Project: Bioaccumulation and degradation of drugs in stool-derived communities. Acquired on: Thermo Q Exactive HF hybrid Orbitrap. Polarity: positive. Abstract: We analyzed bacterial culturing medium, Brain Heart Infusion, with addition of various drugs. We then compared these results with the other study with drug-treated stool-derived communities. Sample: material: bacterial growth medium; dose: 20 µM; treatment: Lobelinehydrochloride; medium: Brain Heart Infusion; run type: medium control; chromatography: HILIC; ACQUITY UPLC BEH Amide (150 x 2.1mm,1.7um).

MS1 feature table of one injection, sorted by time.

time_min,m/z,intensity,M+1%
2.10,205.0969,4.2e5,-
2.10,238.1300,3.8e5,-
2.10,511.2508,3.7e5,-
2.11,269.0882,3.6e6,-
2.11,485.3448,3.6e6,31
2.11,564.3507,2.6e6,29
2.11,159.1128,1.4e6,-
2.11,199.1441,1.3e6,-
2.11,215.1391,1.2e6,-
2.11,301.2232,8.3e5,-
2.11,226.1547,7.0e5,-
2.11,247.1289,6.9e5,-
2.11,218.1387,6.7e5,-
2.11,385.2084,4.9e5,-
2.11,249.1600,4.9e5,-
2.11,215.0856,4.5e5,-
2.11,214.1549,3.8e5,-
2.11,231.1164,2.8e6,-
2.11,60.0449,2.6e6,-
2.11,503.1999,2.6e6,23
2.11,256.2021,1.4e6,-
2.11,213.0873,1.1e6,-
2.11,576.3499,9.3e5,-
2.11,207.1239,5.4e5,-
2.11,134.1176,3.8e5,-
2.11,205.1085,3.4e5,-
2.12,407.2387,3.1e6,-
2.12,110.0715,2.5e6,-
2.12,271.1649,9.5e5,-
2.12,449.2743,7.6e5,-
2.12,431.2319,7.0e5,-
2.12,217.1077,6.7e5,-
2.12,261.1446,6.5e5,-
2.12,447.2604,6.4e5,-
2.12,482.2972,5.6e5,-
2.12,465.2475,3.9e5,-
2.12,136.0216,3.8e5,-
2.12,327.1415,3.8e5,-
2.12,154.0742,3.7e5,-
2.12,419.3158,3.2e5,-
2.13,238.1915,2.1e6,-
2.13,562.3349,1.7e6,-
2.13,443.2500,1.5e6,18
2.13,234.1117,1.5e6,-
2.13,673.3189,1.2e6,-
2.13,649.3321,1.2e6,30
2.13,150.0775,9.1e5,-
2.13,287.1712,9.1e5,-
2.13,694.4139,8.8e5,-
2.13,350.2072,8.0e5,-
2.13,82.0537,7.7e5,-
2.13,69.7058,4.2e5,-
2.13,314.1788,8.5e5,-
2.13,544.3138,8.2e5,-
2.13,386.2759,6.8e5,-
2.13,69.7046,6.7e5,-
2.13,233.1033,6.4e5,-
2.13,387.2603,5.7e5,-
2.13,226.1186,4.6e5,-
2.13,185.0921,4.0e5,-
2.13,156.8352,4.0e5,-
2.14,357.2285,4.4e6,18
2.14,140.0898,4.3e6,-
2.14,304.1767,3.9e6,-
2.14,83.0496,3.2e6,-
2.14,195.1606,3.1e6,12
2.14,324.1455,2.8e6,22
2.14,169.0972,2.8e6,-
2.14,344.1817,1.9e6,-
2.14,207.1130,1.2e6,-
2.14,271.1896,7.4e5,-
2.14,67.5473,7.1e5,-
2.14,137.0711,6.8e5,-
2.14,67.5485,5.6e5,-
2.14,266.1024,4.7e5,-
2.14,394.2337,4.4e5,-
2.14,174.1124,3.5e5,-
2.14,285.1555,3.3e5,-
2.15,224.1758,2.7e6,-
2.15,297.1268,2.6e6,-
2.15,183.1128,1.9e6,-
2.15,528.2487,1.5e6,-
2.15,790.4128,9.8e5,-
2.15,202.1551,9.5e5,-
2.15,754.4497,7.3e5,42
2.15,118.0976,6.6e5,-
2.15,275.1056,5.7e5,-
2.15,176.0819,5.4e5,-
2.15,294.1673,1.6e6,-
2.15,214.1072,8.7e5,-
2.15,273.1447,5.5e5,-
2.15,680.3975,5.4e5,-
2.15,297.1814,3.4e5,-
2.16,293.1721,2.6e6,-
2.16,257.1007,2.3e6,-
2.16,335.0436,1.2e6,-
2.16,550.3351,9.1e5,36
2.16,273.0747,8.5e5,-
2.16,346.1606,8.1e5,-
2.16,217.1546,7.9e5,-
2.16,479.2866,6.5e5,-
2.16,273.2175,3.7e5,-
2.16,92.0373,3.3e5,-
2.17,725.3983,4.1e6,32
2.17,76.0762,1.2e6,-
2.17,117.1024,1.2e6,-
2.17,549.3396,1.0e6,-
2.17,513.2688,9.3e5,-
2.17,673.4039,7.1e5,-
2.17,82.0537,6.6e5,-
2.17,497.3446,6.0e5,-
2.17,546.3274,5.5e5,-
2.17,582.3966,3.9e5,-
2.17,255.1337,3.6e5,-
2.17,292.1180,3.4e5,-
2.17,461.2736,3.2e5,-
2.17,271.1401,3.2e5,-
2.18,524.3445,2.6e6,29
2.18,235.0553,2.2e6,-
2.18,386.1684,2.0e6,-
2.18,581.3658,1.7e6,42
2.18,399.2598,1.3e6,22
2.18,173.1285,1.3e6,-
2.18,126.0663,1.0e6,-
2.18,374.2760,9.6e5,-
2.18,158.0965,8.4e5,-
2.18,224.1507,6.7e5,-
2.18,196.1161,6.6e5,-
2.18,401.2759,5.5e5,-
2.18,253.1543,5.4e5,-
2.18,529.2428,5.4e5,-
2.18,171.1128,5.3e5,-
2.18,445.3021,4.8e5,-
2.18,220.1082,4.3e5,-
2.18,210.1236,4.2e5,-
2.18,158.1540,3.7e5,-
2.18,122.8198,3.7e5,-
2.18,414.1875,3.5e5,-
2.18,329.2077,3.4e5,-
2.18,728.4342,3.3e5,-
2.18,200.1283,3.3e5,-
2.18,791.4166,3.3e5,-
2.18,269.1497,3.2e5,-
2.18,221.1033,2.8e6,-
2.18,631.3199,2.1e6,29
2.18,229.1547,1.5e6,-
2.18,282.1562,1.4e6,-
2.18,326.1710,1.4e6,19
2.18,657.3971,1.3e6,40
2.18,422.2398,9.7e5,-
2.18,413.2755,9.5e5,23
2.18,60.5459,6.3e5,-
2.18,498.3290,5.6e5,-
2.18,303.1372,5.5e5,-
2.18,253.1183,5.1e5,-
2.18,477.2714,5.1e5,-
2.18,267.1162,4.9e5,-
2.18,243.1834,4.7e5,-
2.18,279.1590,4.6e5,-
2.18,553.2984,3.4e5,-
2.18,799.5064,3.4e5,-
2.18,196.1447,3.2e5,-
2.18,580.3106,3.2e5,-
2.19,276.1707,4.0e6,17
2.19,393.2357,3.5e6,-
2.19,360.1949,3.2e6,15
2.19,638.3870,2.5e6,30
2.19,225.1597,1.2e6,-
2.19,305.1498,1.1e6,-
2.19,259.1653,1.0e6,-
2.19,433.2447,8.9e5,35
2.19,602.3662,8.6e5,-
2.19,315.1915,7.7e5,-
2.19,419.1902,7.2e5,-
2.19,519.2929,6.6e5,-
2.19,618.3613,6.2e5,-
2.19,289.2234,6.0e5,-
2.19,349.1758,5.5e5,-
2.19,314.1483,5.1e5,-
2.19,170.0812,4.9e5,-
2.19,724.4011,4.4e5,-
2.19,60.5469,3.9e5,-
2.19,425.2753,3.6e5,-
2.20,213.1234,4.5e6,11
2.20,229.0641,3.6e6,-
2.20,455.2616,3.6e6,21
2.20,207.0877,3.4e6,-
2.20,303.1062,2.4e6,-
2.20,461.3335,1.7e6,23
2.20,258.1086,1.5e6,-
2.20,181.0971,1.4e6,-
2.20,210.1600,1.4e6,-
2.20,548.2578,1.2e6,-
2.20,428.2505,9.8e5,-
2.20,378.1655,9.7e5,-
2.20,399.2727,9.3e5,-
2.20,414.2348,7.5e5,-
2.20,379.1977,7.4e5,-
2.20,302.1710,7.3e5,-
2.20,321.1445,7.0e5,-
2.20,351.2024,6.8e5,-
2.20,99.3006,6.5e5,-
2.20,172.9563,6.3e5,-
2.20,210.1348,6.0e5,-
2.20,62.0357,5.6e5,-
2.20,170.0925,5.5e5,-
2.20,720.3811,5.5e5,-
2.20,282.1816,4.8e5,-
2.20,240.1229,4.8e5,-
2.20,317.1708,4.6e5,-
2.20,228.0688,4.6e5,-
2.20,415.2190,4.5e5,-
2.20,99.3027,4.3e5,-
2.20,339.1665,3.9e5,-
2.20,436.2191,3.4e5,-
2.20,153.0407,3.3e5,-
2.20,251.1140,3.7e6,12
2.20,115.0868,3.5e6,-
2.20,185.1284,2.5e6,8
2.20,239.1390,2.2e6,-
2.20,376.1605,1.9e6,-
2.20,604.3455,1.8e6,30
2.20,153.0540,1.6e6,-
2.20,268.1039,1.4e6,-
2.20,271.1651,1.3e6,-
2.20,236.1757,1.3e6,-
2.20,88.0761,1.3e6,-
2.20,182.0812,1.3e6,-
2.20,346.2338,1.2e6,-
2.20,335.1458,1.1e6,-
2.20,225.0870,1.1e6,-
2.20,547.2975,1.0e6,-
2.20,441.2233,8.8e5,26
2.20,355.1611,8.2e5,-
2.20,259.1289,7.7e5,-
2.20,358.2084,6.4e5,-
2.20,145.1336,6.0e5,-
2.20,210.1112,5.6e5,-
2.20,135.0302,4.9e5,-
2.20,507.2089,4.8e5,-
2.20,236.0588,4.7e5,-
2.20,394.1768,4.7e5,-
2.20,314.2073,4.4e5,-
2.20,228.1345,4.4e5,-
2.20,250.1187,4.4e5,-
2.20,189.1234,4.3e5,-
2.20,150.0584,4.3e5,-
2.20,258.1449,4.0e5,-
2.20,332.1820,3.7e5,-
2.20,190.1075,3.4e5,-
2.21,404.1330,2.2e6,16
2.21,240.1706,1.3e6,-
2.21,209.1285,1.2e6,-
2.21,140.0819,1.1e6,-
2.21,258.1337,8.2e5,-
2.21,185.0921,7.4e5,-
2.21,232.1290,6.3e5,-
2.21,123.0555,5.6e5,-
2.21,128.0708,3.9e5,-
2.21,183.0765,3.8e5,-
2.21,322.1396,3.4e5,-
2.21,255.0801,3.1e5,-
2.22,344.1817,2.8e6,13
2.22,689.4347,2.3e6,42
2.22,235.0748,1.8e6,-
2.22,358.1427,1.7e6,21
2.22,225.1235,1.3e6,-
2.22,484.3129,9.9e5,-
2.22,429.2346,9.0e5,-
2.22,232.1675,8.2e5,-
2.22,279.6682,5.4e5,-
2.22,199.1078,5.0e5,-
2.22,303.2108,4.9e5,-
2.22,132.5721,4.5e5,-
2.22,286.1760,3.4e5,-
2.22,171.0765,3.4e5,-
2.22,132.5753,3.2e5,-
2.23,233.1034,2.1e6,10
2.23,345.2210,1.4e6,40
2.23,317.1818,1.1e6,-
2.23,203.1293,9.6e5,-
2.23,193.0972,5.8e5,-
2.23,291.1341,3.5e5,-
2.23,483.2872,3.5e5,-
2.23,257.1734,3.2e5,-
2.23,338.1823,2.3e6,13
2.23,419.2321,2.0e6,17
2.23,228.1230,5.5e5,-
2.23,653.3398,4.2e5,-
2.23,499.0572,4.1e5,-
2.24,343.1878,3.5e6,13
2.24,713.0671,3.0e6,13
2.24,711.0700,2.5e6,13
2.24,717.0611,1.6e6,-
2.24,709.0731,1.4e6,-
2.24,329.1499,1.1e6,21
2.24,474.2349,9.0e5,-
2.24,719.0581,7.3e5,-
2.24,162.0761,5.4e5,-
2.24,497.0603,3.3e5,-
2.24,707.0755,3.2e5,-
2.24,444.0569,3.2e5,-
2.25,279.0980,1.3e6,-
2.25,226.1185,6.1e5,-
2.25,334.1397,6.0e5,-
2.25,338.0502,5.6e5,-
2.25,446.0538,5.1e5,-
2.25,340.0473,4.8e5,-
2.25,380.2182,4.7e5,-
2.25,160.1081,2.8e6,-
2.25,202.0822,2.6e6,-
2.25,132.0656,2.3e6,-
2.25,247.1079,2.0e6,-
2.25,146.0811,1.5e6,-
2.25,375.1912,1.4e6,-
2.25,185.0557,1.0e6,-
2.25,332.1275,5.4e5,-
2.26,63.7904,1.4e6,-
2.26,336.1919,1.3e6,-
2.26,490.2761,1.2e6,-
2.26,321.1557,5.3e5,-
2.26,213.0868,5.3e5,-
2.26,194.1289,3.9e5,-
2.27,141.1022,4.1e6,-
2.27,216.0979,3.5e6,-
2.27,273.1917,2.2e6,-
2.27,159.1241,1.6e6,-
2.27,84.9116,1.4e6,-
2.27,157.1085,1.3e6,-
2.27,167.0814,1.3e6,-
2.27,199.0714,1.1e6,-
2.27,253.0296,1.0e6,-
2.27,288.1558,8.5e5,-
2.27,235.1439,8.1e5,-
2.27,417.2165,7.5e5,-
2.27,371.1928,7.4e5,-
2.27,249.1237,7.0e5,-
2.27,110.0715,6.7e5,-
2.27,257.1499,6.7e5,-
2.27,338.1352,6.6e5,-
2.27,70.0663,5.4e5,-
2.27,261.1272,5.1e5,-
2.27,180.1019,5.0e5,-
2.27,427.2070,4.5e5,-
2.27,223.1074,4.1e5,-
2.27,119.0898,3.2e5,-
2.27,242.1864,4.3e6,-
2.27,260.1430,3.6e6,-
2.27,227.1390,3.4e6,13
2.27,84.0811,2.8e6,-
2.27,210.1006,1.9e6,-
2.27,287.1716,1.8e6,-
2.27,196.0968,1.6e6,-
2.27,217.1182,1.3e6,-
2.27,213.1597,8.1e5,-
2.27,86.9090,6.5e5,-
2.27,201.1235,6.0e5,-
2.27,212.1397,4.4e5,-
2.27,489.2712,4.4e5,-
2.27,185.1650,3.5e5,-
2.28,477.2377,1.9e6,33
2.28,116.0708,1.8e6,-
2.28,96.3098,1.2e6,-
2.28,252.1455,5.2e5,-
2.28,141.9586,4.1e5,-
2.28,247.0592,4.4e6,-
2.28,146.0601,3.8e6,-
2.28,499.1986,3.3e6,-
2.28,144.0809,3.0e6,-
2.28,159.0918,2.8e6,-
2.28,591.2899,1.9e6,-
2.28,206.0946,1.8e6,-
2.28,409.1873,1.6e6,-
2.28,515.1939,1.4e6,-
2.28,215.1390,1.3e6,-
2.28,269.1260,1.3e6,-
2.28,93.0702,1.1e6,-
2.28,96.3117,8.9e5,-
2.28,354.9417,8.3e5,-
2.28,297.1324,8.0e5,-
2.28,272.1608,8.0e5,-
2.28,589.3346,7.8e5,-
2.28,102.0467,7.2e5,-
2.29,210.1285,4.1e6,-
2.29,112.8959,3.6e6,-
2.29,91.0546,3.1e6,-
2.29,664.1905,2.5e6,-
2.29,77.0394,1.9e6,-
2.29,190.0861,1.9e6,-
2.29,132.0809,1.8e6,-
2.29,315.1817,1.7e6,-
2.29,315.9304,1.6e6,-
2.29,121.0779,1.3e6,-
2.29,207.1129,1.3e6,-
2.29,353.1376,1.1e6,-
2.29,370.1741,1.0e6,-
2.29,192.0957,8.8e5,-
2.29,121.0649,7.5e5,-
2.29,104.9195,5.6e5,-
2.29,105.0701,5.2e5,-
